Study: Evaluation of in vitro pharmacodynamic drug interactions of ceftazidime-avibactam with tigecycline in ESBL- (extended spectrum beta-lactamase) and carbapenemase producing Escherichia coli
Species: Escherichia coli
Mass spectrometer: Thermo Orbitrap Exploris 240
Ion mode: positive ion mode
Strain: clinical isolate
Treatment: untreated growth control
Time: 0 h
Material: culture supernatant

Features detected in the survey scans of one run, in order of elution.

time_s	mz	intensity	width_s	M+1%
1173	106.0497	1.2e6	11	-
1175	118.0861	3.7e6	6	-
1176	132.0653	2.3e6	7	-
1181	90.0548	3.5e6	8	-
1181	150.0581	3.2e6	6	-
1181	132.0653	2.4e6	4	-
1181	117.0738	1.4e6	19	-
1181	76.0391	8.6e5	7	-
1182	130.0497	1.0e6	11	-
1184	132.1017	7.8e6	9	-
1185	86.0963	3.7e6	9	-
1185	117.0738	1.3e6	6	-
1186	76.0391	9.1e5	7	-
1187	120.0806	1.4e6	20	-
1187	106.0497	1.3e6	3	-
1189	132.0653	2.4e6	8	-
1191	70.0650	3.5e6	7	-
1193	90.0548	3.5e6	10	-
1193	120.0653	3.0e6	4	-
1195	132.0653	2.5e6	7	-
